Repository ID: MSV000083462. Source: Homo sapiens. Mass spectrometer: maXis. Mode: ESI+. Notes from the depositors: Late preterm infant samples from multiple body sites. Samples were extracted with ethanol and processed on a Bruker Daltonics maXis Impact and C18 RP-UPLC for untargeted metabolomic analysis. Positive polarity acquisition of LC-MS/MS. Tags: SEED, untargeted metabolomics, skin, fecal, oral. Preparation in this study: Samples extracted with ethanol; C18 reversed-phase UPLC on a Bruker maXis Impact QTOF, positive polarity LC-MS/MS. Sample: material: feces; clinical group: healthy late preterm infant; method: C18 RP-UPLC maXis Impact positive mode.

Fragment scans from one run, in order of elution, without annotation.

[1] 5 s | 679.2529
M/Z	Relative
365.136	100
337.104	56
366.138	20
338.108	14
339.111	2

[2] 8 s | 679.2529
M/Z	Relative
365.137	100
337.104	60
366.137	25
338.108	13
337.063	3
367.148	3
365.067	2

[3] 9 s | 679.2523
M/Z	Relative
365.136	100
337.105	64
366.140	24
338.108	9
367.140	4

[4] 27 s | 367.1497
M/Z	Relative
230.081	100
156.081	73
184.075	63
144.080	51
202.086	47
170.060	40
188.070	33
182.059	32
332.114	27
168.080	26

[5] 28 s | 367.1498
M/Z	Relative
230.081	100
156.081	73
184.075	60
202.086	47
144.080	47
170.060	41
188.070	35
182.060	31
160.076	24
212.070	24

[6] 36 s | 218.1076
M/Z	Relative
215.023	100
218.107	95
197.014	70
105.034	69
179.003	31
95.049	25
131.001	23

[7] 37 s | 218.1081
M/Z	Relative
215.022	100
197.014	49
218.106	47
105.033	44
95.048	27
131.000	19
149.012	16

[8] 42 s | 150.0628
M/Z	Relative
105.035	100
95.050	39
77.040	18
106.036	5
105.011	3

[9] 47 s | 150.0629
M/Z	Relative
105.035	100
95.049	27
77.040	16
106.038	5

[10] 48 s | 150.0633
M/Z	Relative
105.036	100
95.050	28
77.039	25
106.039	11
96.054	4

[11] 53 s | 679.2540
M/Z	Relative
365.136	100
337.106	53
366.141	23
338.109	10
367.147	3

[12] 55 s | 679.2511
M/Z	Relative
365.137	100
337.105	45
366.138	19
338.109	6
367.139	2
